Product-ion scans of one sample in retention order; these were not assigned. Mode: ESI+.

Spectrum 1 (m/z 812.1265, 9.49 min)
over 60%: 809.608 810.112. 25 to 60%: 365.139 810.620. 5 to 25%: 174.156 173.154 337.097 808.685 604.088 482.396 509.043 283.257 117.092 293.212 231.200 252.893 347.283 803.567 809.504 101.056 250.902 387.265 677.515 810.271 338.122 367.143 488.357 490.428 560.481.

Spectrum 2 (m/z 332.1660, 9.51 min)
over 60%: 149.060. 25 to 60%: 105.033. 5 to 25%: 150.063. up to 5%: 149.012 107.969 295.191 330.226 193.164 143.101 176.955 235.206 123.842 128.952 259.200 269.865 297.204.

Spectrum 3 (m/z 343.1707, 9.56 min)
over 60%: 163.075. 25 to 60%: 105.034. 5 to 25%: 164.077 106.037 165.078 113.072 165.917 111.079 211.099 257.180 298.195 163.105 311.214 343.172. up to 5%: 123.942 281.248 295.055 341.271.

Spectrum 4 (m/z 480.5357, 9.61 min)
over 60%: 141.114. 25 to 60%: 337.102. 5 to 25%: 226.950 465.379 133.090 140.959 177.084 465.423 109.101 142.119 240.142 107.966 257.263 383.124 262.105 463.362 112.085 344.883 350.184 435.367 113.127 256.258 441.385.

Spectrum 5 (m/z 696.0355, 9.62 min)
over 60%: 693.528 694.033. 25 to 60%: 694.534. 5 to 25%: 173.154 115.112 685.015 255.231 309.275 686.027 688.003 175.134 231.191 353.076 685.511. up to 5%: 117.092 692.584 545.365 692.510 307.258 327.753 381.106 679.448 690.171 273.200 298.735 469.150 107.966 379.401 564.367.

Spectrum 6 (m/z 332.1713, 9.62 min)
over 60%: 149.059. 25 to 60%: 105.033. 5 to 25%: 150.063. up to 5%: 165.923 271.022.

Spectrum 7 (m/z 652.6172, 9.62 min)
over 60%: 337.105. 5 to 25%: 338.108 634.580 339.114 311.923. up to 5%: 91.048 252.119 635.583 219.213 188.156 191.006 244.842 107.079 278.255 337.062 422.325 426.175 430.376 498.182 251.167 307.267 587.455 649.906 650.484 365.138 636.578.

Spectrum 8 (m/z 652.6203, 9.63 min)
over 60%: 337.104. 5 to 25%: 338.110 339.115 634.578. up to 5%: 213.179 649.560 618.566 280.801 363.248 620.501 204.172 587.467 589.463 226.958 337.011 230.163 310.948 145.096 151.109 262.102 306.281 307.152 309.273 340.107 635.580 636.603 278.251 650.577.

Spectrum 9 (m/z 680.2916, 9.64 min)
over 60%: 365.135. 25 to 60%: 337.106. 5 to 25%: 366.138 338.107. up to 5%: 339.108 367.140 676.972 82.922 677.477 393.358 663.448 632.110 233.201 336.253 492.836.

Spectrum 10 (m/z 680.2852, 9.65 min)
over 60%: 365.136. 25 to 60%: 337.105 366.140. 5 to 25%: 338.108. up to 5%: 367.141 339.110.

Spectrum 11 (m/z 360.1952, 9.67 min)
over 60%: 163.076. 5 to 25%: 105.033 164.079.

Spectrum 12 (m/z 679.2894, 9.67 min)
over 60%: 365.136. 25 to 60%: 337.105. 5 to 25%: 366.139 338.108. up to 5%: 367.151 339.109 663.441.

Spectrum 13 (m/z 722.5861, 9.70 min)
over 60%: 381.112 173.153 383.119. 25 to 60%: 720.636 115.108 715.029 365.138 714.037 714.539 662.456 149.133 720.033 174.165 719.846 127.146 322.912 647.931 311.211 720.227 715.547 244.136 346.136 656.793.

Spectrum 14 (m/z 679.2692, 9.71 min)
over 60%: 365.136. 25 to 60%: 337.104 366.138. 5 to 25%: 338.108. up to 5%: 368.138 676.470 186.119 111.079 676.597 122.015.

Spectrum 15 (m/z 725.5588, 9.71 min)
over 60%: 723.052 722.550. 25 to 60%: 723.556 724.051 337.106 381.102. 5 to 25%: 117.090 115.112 365.134 382.120 269.718 173.154 175.129 722.488 721.319 381.166 436.910 205.202 722.355 129.991 135.114 231.208 679.359 115.071 174.156 621.408 722.646 377.239 482.360 685.433 723.858.

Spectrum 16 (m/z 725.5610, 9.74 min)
over 60%: 723.054 722.552. 25 to 60%: 723.555. 5 to 25%: 724.056 173.153 337.105 115.111 117.091 714.030. up to 5%: 369.259 231.195 429.279 233.180 381.109 722.459 717.040 714.532 721.448 310.226 679.457 715.029 716.031 722.316 723.191 226.951 723.340 298.738 717.008.

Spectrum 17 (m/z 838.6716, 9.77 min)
over 60%: 115.112 836.534 175.132 231.194 174.162 836.622. 25 to 60%: 115.077 727.516 177.129 649.429 117.086 127.078 352.248 149.128 173.154 228.197 358.003 803.832 830.647 255.220 295.250 328.917 218.925 312.264 416.035 416.332 447.313 483.373 541.134 556.435 834.367 835.538 181.089 196.141 369.058 375.203.

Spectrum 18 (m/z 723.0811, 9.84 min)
over 60%: 381.113 173.153 233.171 115.110 117.090. 25 to 60%: 382.108 720.630 175.135 283.257 714.539 369.263 714.035 337.108 719.824. 5 to 25%: 307.748 389.295 101.072 332.841 384.094 505.345 698.286 226.952 233.147 291.215.

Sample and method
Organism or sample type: Homo sapiens
Mass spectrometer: maXis
Run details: material: skin swab
Data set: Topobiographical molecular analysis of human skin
